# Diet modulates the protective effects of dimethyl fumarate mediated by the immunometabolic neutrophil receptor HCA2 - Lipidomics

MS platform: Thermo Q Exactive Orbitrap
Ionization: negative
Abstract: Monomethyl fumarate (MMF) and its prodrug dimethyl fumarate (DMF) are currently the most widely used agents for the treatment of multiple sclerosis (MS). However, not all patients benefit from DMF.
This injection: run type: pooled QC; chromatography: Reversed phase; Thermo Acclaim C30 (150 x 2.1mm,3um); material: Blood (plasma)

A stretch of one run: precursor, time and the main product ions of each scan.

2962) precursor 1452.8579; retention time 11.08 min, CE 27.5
<productMz>306.0816 429.0981 729.1776 1435.2607</productMz>
<y>10000 5747 7036 6655</y>

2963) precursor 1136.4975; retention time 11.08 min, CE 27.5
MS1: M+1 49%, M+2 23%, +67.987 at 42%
<productMz>91.9745 146.9400 172.0789 182.8477 190.9301 476.4713 670.5604 1122.3047</productMz>
<y>10000 2329 2026 1608 3662 1783 1992 1906</y>

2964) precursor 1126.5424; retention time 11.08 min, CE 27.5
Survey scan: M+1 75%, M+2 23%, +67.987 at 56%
<productMz>91.9727 91.9790 112.9872 180.9746 248.9620 740.1375</productMz>
<y>2222 1134 10000 1200 903 707</y>

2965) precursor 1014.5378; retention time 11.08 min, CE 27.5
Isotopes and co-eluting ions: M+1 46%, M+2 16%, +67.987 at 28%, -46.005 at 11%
<productMz>91.9760 109.0621 160.9560 161.1196 256.3057 313.8083 624.9078</productMz>
<y>10000 2344 2913 2747 2737 2366 2710</y>

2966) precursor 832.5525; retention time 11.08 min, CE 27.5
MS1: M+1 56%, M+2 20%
<productMz>91.9747 279.2357 281.2480 282.2519 283.2404 307.2658 308.2683 327.2331 522.3222 772.5712</productMz>
<y>4011 1824 7212 5869 4695 2217 1818 10000 2542 1375</y>

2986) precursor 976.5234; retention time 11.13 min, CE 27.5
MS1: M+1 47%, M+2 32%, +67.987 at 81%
<productMz>91.9745 105.0058 146.9399 157.0347 223.8678 404.7603</productMz>
<y>10000 1869 7671 2074 2098 2072</y>

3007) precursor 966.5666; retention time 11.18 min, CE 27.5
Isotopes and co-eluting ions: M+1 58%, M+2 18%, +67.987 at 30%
<productMz>91.9750 112.9871 403.6573</productMz>
<y>1777 10000 305</y>

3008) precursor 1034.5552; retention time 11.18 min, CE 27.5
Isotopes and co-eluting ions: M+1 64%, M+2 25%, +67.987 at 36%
<productMz>91.9712 91.9763 112.9871 177.8672 332.1995 399.3178 412.3495 779.4174</productMz>
<y>822 3757 10000 864 1000 938 900 959</y>

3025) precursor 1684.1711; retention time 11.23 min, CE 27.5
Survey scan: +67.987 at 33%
<productMz>138.0534 182.2928 188.7899 220.3632 255.3631 279.2339 283.2650 460.4536 770.5767 1536.3654</productMz>
<y>947 910 1024 1522 1152 10000 3328 1370 3870 1964</y>

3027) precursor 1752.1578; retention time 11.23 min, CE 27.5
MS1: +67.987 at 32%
<productMz>159.0726 184.4660 186.9105 225.3560 277.7071 279.2318 393.0414 409.8083 474.9865 1351.2656</productMz>
<y>3530 4214 3689 3523 4211 10000 4771 6118 5059 6226</y>

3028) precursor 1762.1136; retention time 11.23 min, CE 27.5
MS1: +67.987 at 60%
<productMz>146.9392 190.9288 279.6075 280.8005 312.7354 345.5751 1294.5856</productMz>
<y>10000 5854 5439 5864 4937 5537 8306</y>

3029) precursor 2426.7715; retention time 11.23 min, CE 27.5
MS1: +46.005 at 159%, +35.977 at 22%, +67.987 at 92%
<productMz>279.2333 283.2650 303.2346 534.1415 770.5717 771.5811 832.9119 944.0139 1604.0071 1965.5906</productMz>
<y>10000 4783 4380 1306 3379 1528 1688 1492 1688 1902</y>

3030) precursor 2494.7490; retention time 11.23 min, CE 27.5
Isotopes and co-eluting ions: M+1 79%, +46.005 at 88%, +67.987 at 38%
<productMz>205.5814 237.8335 330.5862 435.1899 455.5632 1029.1577 1089.7321</productMz>
<y>5186 6885 5474 6299 6929 10000 9365</y>

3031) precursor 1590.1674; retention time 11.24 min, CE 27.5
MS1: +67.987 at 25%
<productMz>198.2827 209.5804 229.8585 279.2332 281.2483 283.2643 442.6092 566.9356 616.4334 1261.8617</productMz>
<y>2170 2145 2367 9927 10000 4294 3499 2996 3042 3767</y>

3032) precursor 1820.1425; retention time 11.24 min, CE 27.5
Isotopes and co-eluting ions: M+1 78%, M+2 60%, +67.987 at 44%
<productMz>130.9577 184.9547 227.6682 376.9567 381.0341 386.4517 419.3495 482.6678 856.2790 995.8656</productMz>
<y>4041 5674 6406 6577 6831 6968 6650 7129 8745 10000</y>

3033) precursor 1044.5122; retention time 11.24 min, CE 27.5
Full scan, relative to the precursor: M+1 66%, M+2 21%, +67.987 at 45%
<productMz>91.9774 138.1118 146.9400 190.9298 955.5358 1003.5104</productMz>
<y>10000 2212 3865 3201 2588 2681</y>

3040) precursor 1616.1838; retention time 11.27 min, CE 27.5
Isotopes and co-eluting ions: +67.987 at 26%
<productMz>279.2332 280.2366 283.2645 284.2677 508.3416 770.5708 771.5744</productMz>
<y>10000 1993 3372 660 578 2314 1848</y>

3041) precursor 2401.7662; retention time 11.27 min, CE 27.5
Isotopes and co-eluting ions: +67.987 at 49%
<productMz>279.2330 280.2368 283.2644 508.3401 770.5709 771.5737</productMz>
<y>10000 635 3369 732 4675 1072</y>

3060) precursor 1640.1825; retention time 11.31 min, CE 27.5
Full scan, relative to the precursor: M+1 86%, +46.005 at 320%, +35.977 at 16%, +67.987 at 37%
<productMz>279.2331 283.2650 303.2327 383.2301 436.7029 680.8852 714.4686 770.5690 794.5726 1182.1833</productMz>
<y>10000 4043 8320 2207 2023 2233 2203 2771 3206 2502</y>

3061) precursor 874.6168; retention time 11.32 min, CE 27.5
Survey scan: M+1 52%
<productMz>89.0251 91.9723 91.9782 279.2333 435.7862 437.2876 483.3569 495.0189 567.0416</productMz>
<y>10000 1858 1873 1541 955 920 939 773 842</y>

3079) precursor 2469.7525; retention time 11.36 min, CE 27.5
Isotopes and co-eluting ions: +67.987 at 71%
<productMz>279.2341 283.2639 486.1956 607.3990 626.1257 770.5735 1107.5814 1296.5887 1544.6655 2442.6335</productMz>
<y>10000 3394 3181 2698 2610 7681 3542 3411 3623 3472</y>

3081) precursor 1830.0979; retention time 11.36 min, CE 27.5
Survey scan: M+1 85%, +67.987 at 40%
<productMz>128.1769 131.3067 133.4526 146.9398 190.9290 223.1747 370.2726 1277.2736</productMz>
<y>5068 5352 5474 9546 10000 6870 8525 9683</y>

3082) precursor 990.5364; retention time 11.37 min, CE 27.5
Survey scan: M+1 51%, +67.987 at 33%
<productMz>91.9760 112.9873 116.9657 119.0526 160.9553 204.9454 219.8036 222.8292 484.1868 550.6386</productMz>
<y>8213 1963 3064 2001 10000 2454 2228 2072 2440 1960</y>

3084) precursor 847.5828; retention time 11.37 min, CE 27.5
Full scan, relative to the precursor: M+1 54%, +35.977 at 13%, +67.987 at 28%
<productMz>61.9883 91.9722 91.9782 174.8907 182.1971 279.2328</productMz>
<y>10000 1053 1232 500 474 889</y>

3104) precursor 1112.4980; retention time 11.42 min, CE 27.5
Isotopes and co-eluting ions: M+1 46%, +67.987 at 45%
<productMz>91.9743 102.9494 146.9398 190.9291 365.1358 422.4589 427.7799 520.4991 783.2054 886.7678</productMz>
<y>10000 1731 5815 8076 2006 1923 1792 2058 1851 2294</y>

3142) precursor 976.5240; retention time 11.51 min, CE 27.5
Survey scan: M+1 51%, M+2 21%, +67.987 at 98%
<productMz>91.9716 91.9777 102.9501 146.9400 190.9295 283.6927 335.1499 415.1226 639.6711</productMz>
<y>3301 4890 2502 10000 1971 1318 1392 1753 1646</y>

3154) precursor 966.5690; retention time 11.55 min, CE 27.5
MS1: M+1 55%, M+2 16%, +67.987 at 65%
<productMz>91.9766 112.9872</productMz>
<y>1072 10000</y>

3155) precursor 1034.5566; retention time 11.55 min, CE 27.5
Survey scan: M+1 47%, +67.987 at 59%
<productMz>91.9766 112.9871 180.9745 814.7001 911.5930 916.0090</productMz>
<y>1449 10000 529 304 345 303</y>

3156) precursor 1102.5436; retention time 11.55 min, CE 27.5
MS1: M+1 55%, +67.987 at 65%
<productMz>91.9731 112.9872 180.9744 248.9600 360.6623 390.1035 461.9414 505.7863 627.6923 1069.2037</productMz>
<y>1553 10000 1041 994 412 515 412 428 431 418</y>

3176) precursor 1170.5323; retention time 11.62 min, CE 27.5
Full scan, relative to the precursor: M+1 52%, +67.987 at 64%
<productMz>91.9725 91.9788 112.9871 180.9738 239.0505 248.9594 1080.0487</productMz>
<y>2505 1909 10000 2255 901 1091 1131</y>

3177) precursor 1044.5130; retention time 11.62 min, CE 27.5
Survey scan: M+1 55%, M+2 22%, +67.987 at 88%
<productMz>87.0098 91.9761 102.9501 146.9397 190.9298 246.1040 300.7995 543.4371</productMz>
<y>2458 10000 3062 7690 5273 2759 4026 3267</y>

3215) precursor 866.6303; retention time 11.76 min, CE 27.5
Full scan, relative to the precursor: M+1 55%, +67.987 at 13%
<productMz>91.9754 142.0867 278.2832 321.2032 331.2646 337.7535 356.2036 443.2082 481.7159 845.3871</productMz>
<y>4021 1148 959 964 10000 947 958 1029 1367 1010</y>

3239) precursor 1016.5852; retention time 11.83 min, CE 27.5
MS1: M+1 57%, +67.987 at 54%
<productMz>91.9724 91.9783 112.9871 160.9551 231.9390 345.8373 435.0772 624.4545 698.2377</productMz>
<y>1373 1035 10000 765 500 445 564 619 530</y>

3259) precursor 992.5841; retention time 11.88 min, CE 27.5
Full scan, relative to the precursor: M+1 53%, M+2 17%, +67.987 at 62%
<productMz>90.0117 91.9713 91.9777 112.9871 130.0551 155.1076 638.9362</productMz>
<y>325 809 1456 10000 339 336 430</y>

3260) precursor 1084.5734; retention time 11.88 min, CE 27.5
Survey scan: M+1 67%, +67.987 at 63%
<productMz>90.8764 91.9762 112.9871 160.9548 180.9732 211.1470 442.9297 522.9110 677.5910 684.3266</productMz>
<y>643 3499 10000 844 678 617 605 676 751 608</y>

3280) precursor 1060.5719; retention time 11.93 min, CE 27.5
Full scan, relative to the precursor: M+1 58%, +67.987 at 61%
<productMz>73.9635 91.9764 92.0712 101.1393 112.9871 135.9584 180.9745 360.9475 746.3267 1047.3010</productMz>
<y>480 1986 457 451 10000 475 637 492 566 525</y>

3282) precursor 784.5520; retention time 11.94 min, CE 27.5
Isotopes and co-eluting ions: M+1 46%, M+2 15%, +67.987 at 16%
<productMz>91.9728 91.9784 168.9238 279.2027 279.2332</productMz>
<y>516 721 352 392 10000</y>

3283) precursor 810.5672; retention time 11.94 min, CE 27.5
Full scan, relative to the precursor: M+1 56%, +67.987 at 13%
<productMz>91.9772 205.9253 259.2434 279.2341 303.2329 524.3307 617.8188 682.4285</productMz>
<y>2015 580 1217 1008 10000 721 578 638</y>

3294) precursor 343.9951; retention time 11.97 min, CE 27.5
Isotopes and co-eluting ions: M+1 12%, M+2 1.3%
<productMz>91.9777 99.0546 129.1477 134.0751 160.9759 178.9689 256.0152 300.0050 343.9942</productMz>
<y>3674 2920 2795 2820 4038 3167 6479 10000 5059</y>

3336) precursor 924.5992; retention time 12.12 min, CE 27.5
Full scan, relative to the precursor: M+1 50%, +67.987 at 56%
<productMz>91.9746 111.8707 112.9871 126.1494 222.8369 294.7370</productMz>
<y>2466 490 10000 510 563 517</y>

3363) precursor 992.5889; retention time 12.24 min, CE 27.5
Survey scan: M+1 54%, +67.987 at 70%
<productMz>91.9747 109.0458 112.9872 306.3717 362.4357 410.3893</productMz>
<y>3708 905 10000 1004 1013 980</y>

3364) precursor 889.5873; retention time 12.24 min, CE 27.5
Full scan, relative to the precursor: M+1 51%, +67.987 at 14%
<productMz>91.9773 152.9973 241.0122 283.2639 307.2644 419.2579 581.3055 741.4620 889.5812</productMz>
<y>6147 2201 5938 8931 10000 3206 2412 2250 7573</y>

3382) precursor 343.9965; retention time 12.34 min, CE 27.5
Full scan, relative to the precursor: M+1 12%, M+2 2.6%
<productMz>55.0435 62.0891 91.9716 91.9775 256.0161 269.8035 300.0053 343.9959</productMz>
<y>2007 2029 4507 6870 4597 2268 10000 9189</y>

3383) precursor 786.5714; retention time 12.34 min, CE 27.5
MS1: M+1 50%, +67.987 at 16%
<productMz>78.0259 91.9737 244.8618 279.2325 632.6287</productMz>
<y>487 2377 583 10000 586</y>

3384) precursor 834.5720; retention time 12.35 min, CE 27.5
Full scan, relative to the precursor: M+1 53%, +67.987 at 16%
<productMz>63.9329 68.9301 78.9422 91.9774 120.1265 285.2589 329.2487 466.8275</productMz>
<y>2612 2014 2235 8867 2815 2678 10000 2661</y>

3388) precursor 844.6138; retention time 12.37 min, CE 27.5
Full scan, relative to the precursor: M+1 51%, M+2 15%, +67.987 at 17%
<productMz>91.9754 198.0165 230.2460 279.2329 293.2489 297.2815 327.2331 448.6611 461.3604 669.1254</productMz>
<y>3633 792 809 10000 1287 4214 1200 767 801 866</y>

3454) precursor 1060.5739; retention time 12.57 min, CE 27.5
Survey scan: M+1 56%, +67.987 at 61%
<productMz>91.9766 112.9871 393.1741 426.0138 782.7814 1051.3662</productMz>
<y>3127 10000 624 649 721 749</y>

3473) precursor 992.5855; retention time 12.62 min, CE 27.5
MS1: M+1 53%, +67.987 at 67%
<productMz>91.9719 91.9779 112.9871 139.8493 155.1610 167.8252 204.1307 221.9515 335.8669 353.9630</productMz>
<y>826 1681 10000 442 517 534 527 625 514 534</y>

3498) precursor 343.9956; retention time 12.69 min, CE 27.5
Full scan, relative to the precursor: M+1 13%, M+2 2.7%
<productMz>56.9696 66.9517 69.9343 91.9728 103.9218 199.9698 227.9849 256.0154 300.0051 343.9960</productMz>
<y>2230 2385 2316 3296 2927 2915 3496 8662 10000 7466</y>

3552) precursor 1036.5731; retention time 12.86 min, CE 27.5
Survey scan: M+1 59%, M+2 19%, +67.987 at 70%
<productMz>91.9724 91.9782 112.9871 120.0165 164.0352 180.9740 283.7194 576.6221 733.1019 897.3431</productMz>
<y>1189 1357 10000 563 505 1093 549 591 621 612</y>

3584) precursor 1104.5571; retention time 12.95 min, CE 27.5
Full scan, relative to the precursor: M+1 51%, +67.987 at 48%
<productMz>91.9753 112.9870 117.0119 180.9743 212.7552 248.9608 251.8708 316.3589 669.5607 885.6525</productMz>
<y>1702 10000 331 1197 334 1102 441 374 395 364</y>

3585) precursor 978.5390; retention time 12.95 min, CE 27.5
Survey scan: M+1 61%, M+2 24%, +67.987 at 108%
<productMz>91.9758 102.9499 137.8592 146.9399 190.9288 393.7379 422.3355</productMz>
<y>10000 2605 1813 9648 1954 1498 1927</y>

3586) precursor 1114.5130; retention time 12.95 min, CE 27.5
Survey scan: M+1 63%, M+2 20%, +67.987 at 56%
<productMz>91.9774 120.1446 128.1700 146.9398 190.9283 371.9237 510.2483 539.8578 737.9647 738.5726</productMz>
<y>10000 2605 2325 3684 6792 2441 2603 3279 3215 3142</y>

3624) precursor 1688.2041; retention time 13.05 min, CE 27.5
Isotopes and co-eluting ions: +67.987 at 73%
<productMz>226.0259 240.5110 261.7097 279.1783 281.2488 376.1234 427.7108 491.0832 700.1088 911.4116</productMz>
<y>6030 6426 5786 5879 10000 7529 7549 6226 8291 9976</y>

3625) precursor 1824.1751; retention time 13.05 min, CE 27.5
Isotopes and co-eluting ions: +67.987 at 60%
<productMz>245.6595 278.1645 347.1392 403.7050 414.3354 512.7906 561.6959 1252.0917 1473.7213</productMz>
<y>5342 5688 6108 6543 6191 7866 7681 10000 9111</y>

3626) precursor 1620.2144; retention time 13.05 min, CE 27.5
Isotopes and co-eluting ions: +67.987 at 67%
<productMz>281.2489 281.2782 283.2643 463.0129 508.3434 617.4286 650.4353 772.5880</productMz>
<y>10000 574 3577 338 906 431 404 4080</y>

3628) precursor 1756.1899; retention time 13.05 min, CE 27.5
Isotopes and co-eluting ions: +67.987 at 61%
<productMz>147.3060 505.5080 1453.8446</productMz>
<y>5200 7227 10000</y>

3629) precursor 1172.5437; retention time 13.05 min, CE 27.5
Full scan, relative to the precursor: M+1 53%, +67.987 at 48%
<productMz>91.9725 91.9783 112.9872 180.8471 180.9745 248.9591 923.4154</productMz>
<y>1530 1306 10000 693 1854 1493 797</y>

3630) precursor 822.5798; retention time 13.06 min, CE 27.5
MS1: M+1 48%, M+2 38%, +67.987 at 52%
<productMz>91.9748 141.8493 206.8204 281.2488 283.2650 294.2201 537.2236</productMz>
<y>2659 632 757 10000 3882 652 728</y>

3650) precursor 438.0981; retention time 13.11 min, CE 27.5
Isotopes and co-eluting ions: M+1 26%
<productMz>53.9520 91.9774 102.9844 138.1174 140.1123</productMz>
<y>4751 10000 6973 6606 6660</y>

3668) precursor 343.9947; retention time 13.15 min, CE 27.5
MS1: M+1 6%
<productMz>63.9064 87.0062 91.9753 227.9837 254.2733 256.0168 300.0066 335.8577 343.9952</productMz>
<y>1777 2198 10000 2446 2747 3318 5142 2439 3665</y>

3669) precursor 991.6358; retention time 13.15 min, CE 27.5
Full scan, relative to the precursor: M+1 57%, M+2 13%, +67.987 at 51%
<productMz>91.9725 91.9784 112.9869 168.0445 205.0686 257.7330 337.7080 410.9463 505.4192 795.6511</productMz>
<y>3533 2578 10000 1659 1615 1327 1403 1331 1635 1691</y>

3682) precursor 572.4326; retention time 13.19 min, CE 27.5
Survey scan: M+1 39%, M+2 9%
<productMz>91.9755 106.0882 233.1554 572.4325</productMz>
<y>1820 287 584 10000</y>

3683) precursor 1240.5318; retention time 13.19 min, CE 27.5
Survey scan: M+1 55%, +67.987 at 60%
<productMz>91.9463 91.9736 108.9922 112.9869 180.9742 248.9592 249.2453 680.6981 1074.1969</productMz>
<y>1007 4617 1062 10000 2457 3147 1179 1340 1223</y>

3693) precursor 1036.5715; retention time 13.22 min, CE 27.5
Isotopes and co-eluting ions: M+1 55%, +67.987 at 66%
<productMz>91.9727 91.9789 112.9869 164.7972 171.0250 180.9747 206.2308 299.7189 476.1308 779.4928</productMz>
<y>1044 559 10000 353 305 767 357 318 342 349</y>

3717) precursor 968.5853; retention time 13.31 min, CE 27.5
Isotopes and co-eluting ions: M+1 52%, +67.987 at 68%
<productMz>73.3324 78.3831 91.9763 112.9872 137.4232 162.5956 176.5110 453.6650</productMz>
<y>478 526 2052 10000 488 513 567 557</y>

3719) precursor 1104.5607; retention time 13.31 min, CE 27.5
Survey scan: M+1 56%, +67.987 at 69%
<productMz>91.9736 112.9872 117.9250 128.1536 180.9739 248.9608 271.2247 636.6917</productMz>
<y>3206 10000 626 590 1471 704 731 707</y>

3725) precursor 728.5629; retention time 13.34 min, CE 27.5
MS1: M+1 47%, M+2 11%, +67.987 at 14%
<productMz>91.9718 91.9782 242.0449 265.0970 279.2332 466.3318 486.7462</productMz>
<y>929 1553 441 522 10000 507 539</y>

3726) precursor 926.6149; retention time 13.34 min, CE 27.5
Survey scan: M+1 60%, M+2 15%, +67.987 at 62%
<productMz>91.9730 112.8513 112.9872 203.9496 384.2507 602.0354 655.4433 684.9205 696.2963 733.6238</productMz>
<y>3457 1044 10000 1168 1077 1343 1183 1125 1104 1437</y>

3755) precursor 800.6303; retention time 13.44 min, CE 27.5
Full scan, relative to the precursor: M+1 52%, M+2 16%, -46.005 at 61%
<productMz>59.0136 89.0249 91.9769 101.0255 119.0367 413.5027 483.0709 486.8913 592.5695 656.9511</productMz>
<y>5171 5176 10000 3000 7178 3567 2900 3071 3845 2915</y>

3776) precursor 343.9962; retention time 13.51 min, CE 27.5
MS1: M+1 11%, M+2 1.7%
<productMz>54.0625 91.9746 204.9176 256.0165 300.0050 343.9953</productMz>
<y>2273 5400 3706 3743 10000 5337</y>

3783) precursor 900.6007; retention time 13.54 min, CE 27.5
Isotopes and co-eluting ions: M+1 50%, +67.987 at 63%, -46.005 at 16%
<productMz>80.7695 91.9736 98.7092 112.9870 117.4745 132.4716 405.2885</productMz>
<y>1077 4265 1122 10000 1030 1033 1241</y>

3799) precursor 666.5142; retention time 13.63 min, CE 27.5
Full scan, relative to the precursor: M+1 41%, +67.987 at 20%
<productMz>78.9595 91.9744 136.8688 152.9969 206.9272 241.2176 288.2922 377.2086 395.2174 522.3994</productMz>
<y>1843 2720 842 3389 814 10000 3735 2318 857 977</y>

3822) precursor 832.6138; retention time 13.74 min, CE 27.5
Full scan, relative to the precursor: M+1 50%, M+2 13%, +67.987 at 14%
<productMz>91.9746 168.0443 281.2487 283.2643 508.3368 772.5728</productMz>
<y>1102 323 10000 3630 333 429</y>

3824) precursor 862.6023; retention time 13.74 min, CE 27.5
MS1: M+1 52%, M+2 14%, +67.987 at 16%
<productMz>63.0363 91.9732 193.9382 241.9614 258.9455 283.2421 303.2332 327.2328 412.8895 802.1508</productMz>
<y>2441 10000 3284 3254 2844 4993 5259 6509 3030 4373</y>

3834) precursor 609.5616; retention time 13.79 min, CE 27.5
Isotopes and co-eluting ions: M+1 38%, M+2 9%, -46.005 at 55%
<productMz>75.0637 91.9776 102.9622 350.3089 497.1979</productMz>
<y>5083 10000 5581 5830 6714</y>

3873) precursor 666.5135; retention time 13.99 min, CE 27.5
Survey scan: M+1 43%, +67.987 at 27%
<productMz>78.9594 91.9750 152.9967 169.0383 241.2176 258.1274 276.1203 288.2919 377.2082 395.2215</productMz>
<y>1898 2367 4546 811 10000 819 735 2483 2489 1110</y>

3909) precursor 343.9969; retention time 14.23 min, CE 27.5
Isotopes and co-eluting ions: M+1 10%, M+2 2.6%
<productMz>91.9720 91.9778 221.8096 227.9843 230.9672 256.0175 264.2412 299.2884 300.0049 343.9951</productMz>
<y>4194 5903 2307 2017 1978 2915 2086 2277 10000 4021</y>

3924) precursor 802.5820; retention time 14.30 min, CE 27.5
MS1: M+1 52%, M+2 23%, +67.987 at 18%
<productMz>76.0514 91.9769 210.0555 279.2339 283.2433 327.2348 464.7796 492.3459 534.5859 551.8568</productMz>
<y>2104 10000 2427 6655 6958 9648 2573 5557 2703 2406</y>

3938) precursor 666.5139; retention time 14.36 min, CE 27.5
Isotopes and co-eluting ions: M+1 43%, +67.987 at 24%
<productMz>78.9596 91.9738 152.9970 241.2179 288.2914 289.7935 377.2106 387.0309 395.2180 565.2377</productMz>
<y>1044 2327 4199 10000 3772 724 1368 742 1221 712</y>

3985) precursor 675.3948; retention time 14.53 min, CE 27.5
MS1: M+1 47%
<productMz>91.9758 157.8866 261.1870 410.2291 529.4622 557.4036 585.4002 587.4129 631.4016 646.4763</productMz>
<y>4546 1288 1920 1292 10000 1953 4441 2461 4216 1246</y>

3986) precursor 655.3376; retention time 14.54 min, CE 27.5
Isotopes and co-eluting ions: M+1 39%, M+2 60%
<productMz>70.8783 91.9767 235.9400 393.9465 395.1593 406.8565 490.2387 569.0555 655.3399</productMz>
<y>1344 5747 1930 1624 3340 1711 1880 1812 10000</y>

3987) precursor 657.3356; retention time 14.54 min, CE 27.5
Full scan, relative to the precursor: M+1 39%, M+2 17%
<productMz>54.0884 54.0910 55.4956 91.9753 106.2555 122.6832 185.5024 200.3895 657.3378</productMz>
<y>1908 1740 1794 10000 2158 2412 2080 2201 5688</y>

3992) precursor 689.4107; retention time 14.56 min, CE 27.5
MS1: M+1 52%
<productMz>91.9764 130.9727 285.8812 357.0538 526.8880 529.4623 594.2205</productMz>
<y>10000 2864 3052 2957 3228 9521 3191</y>

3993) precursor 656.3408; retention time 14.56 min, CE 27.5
<productMz>52.0330 61.9881 91.9727 91.9777 146.0208 224.2726 590.0491 656.3427</productMz>
<y>3572 5635 8643 8198 4666 5825 6895 10000</y>

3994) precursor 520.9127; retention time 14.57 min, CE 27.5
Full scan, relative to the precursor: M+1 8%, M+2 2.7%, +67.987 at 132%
<productMz>54.5370 55.4630 87.6642 91.9728 91.9784 104.5130 123.5146</productMz>
<y>4026 4421 4883 8022 10000 5200 4851</y>

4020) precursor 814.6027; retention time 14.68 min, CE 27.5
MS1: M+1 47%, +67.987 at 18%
<productMz>91.9756 93.9694 112.1251 156.9615 279.2328 423.7314 777.2798</productMz>
<y>2388 506 531 593 10000 669 719</y>

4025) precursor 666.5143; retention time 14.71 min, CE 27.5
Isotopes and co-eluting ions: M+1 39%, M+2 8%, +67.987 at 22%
<productMz>78.9593 91.9733 91.9785 152.9969 241.2177 288.2925 338.9789 377.2102 395.2185 537.1754</productMz>
<y>1047 1704 986 3718 10000 2915 637 1697 641 677</y>

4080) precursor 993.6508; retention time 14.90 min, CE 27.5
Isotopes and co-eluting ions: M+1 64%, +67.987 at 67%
<productMz>91.9775 112.9871 180.9738 797.6553</productMz>
<y>700 10000 450 1733</y>

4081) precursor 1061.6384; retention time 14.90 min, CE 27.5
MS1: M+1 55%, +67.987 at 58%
<productMz>91.9716 91.9778 112.9872 180.9749 797.6586</productMz>
<y>460 889 10000 774 369</y>

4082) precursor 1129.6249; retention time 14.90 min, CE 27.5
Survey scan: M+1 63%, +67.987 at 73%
<productMz>91.9734 112.9871 180.9743 248.9605 299.2092 934.8950 1116.8429</productMz>
<y>1368 10000 1644 1143 315 324 333</y>

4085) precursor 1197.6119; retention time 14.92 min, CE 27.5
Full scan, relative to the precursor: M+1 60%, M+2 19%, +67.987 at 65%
<productMz>91.9771 112.9870 142.1656 165.0403 180.9749 248.9617 412.8214 466.3300</productMz>
<y>2585 10000 709 639 1930 1918 649 640</y>

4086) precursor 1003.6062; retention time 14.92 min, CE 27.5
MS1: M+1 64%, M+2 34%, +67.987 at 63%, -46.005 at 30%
<productMz>90.8773 91.9762 102.9501 146.9395 190.9294 243.8070 260.8404</productMz>
<y>1133 10000 1503 2705 1306 1414 1256</y>

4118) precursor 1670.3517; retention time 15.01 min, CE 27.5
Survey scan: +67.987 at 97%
<productMz>168.0435 190.1736 269.0774 520.2559 592.5861 600.7026 638.9644 797.6581 798.6633 946.8431</productMz>
<y>2228 1401 1487 1909 1957 2034 2086 10000 5547 2273</y>

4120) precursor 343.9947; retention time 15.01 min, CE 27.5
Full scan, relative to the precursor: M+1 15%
<productMz>65.9449 75.9241 91.9753 103.9215 252.7520 256.0154 300.0055 343.9941</productMz>
<y>2642 3223 6777 4055 3311 8447 10000 6396</y>

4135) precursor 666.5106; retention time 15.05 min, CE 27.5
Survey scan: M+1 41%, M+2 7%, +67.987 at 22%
<productMz>78.9595 91.9719 91.9774 106.1149 152.9975 241.2174 244.9411 288.2931 377.2105 395.2190</productMz>
<y>1697 1414 2493 766 3911 10000 927 2798 1406 1340</y>

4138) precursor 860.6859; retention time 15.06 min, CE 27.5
<productMz>78.9595 91.9735 100.9760 168.0445 222.1035 283.2646 309.2801 333.2752 537.4985 800.6661</productMz>
<y>864 1505 465 1838 531 4468 10000 532 535 5010</y>

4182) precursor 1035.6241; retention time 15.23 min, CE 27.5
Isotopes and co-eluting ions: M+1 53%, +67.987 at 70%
<productMz>91.9730 91.9789 112.9872 180.9747 248.9619 520.3703</productMz>
<y>1245 1027 10000 817 695 751</y>

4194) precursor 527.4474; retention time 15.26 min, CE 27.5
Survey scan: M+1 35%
<productMz>91.9769 92.0198 281.8070 527.4472</productMz>
<y>699 263 244 10000</y>

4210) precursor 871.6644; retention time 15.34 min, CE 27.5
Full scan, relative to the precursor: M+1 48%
<productMz>61.9883 63.0921 73.8907 91.9767 512.3112 582.7357</productMz>
<y>10000 355 381 1835 462 495</y>
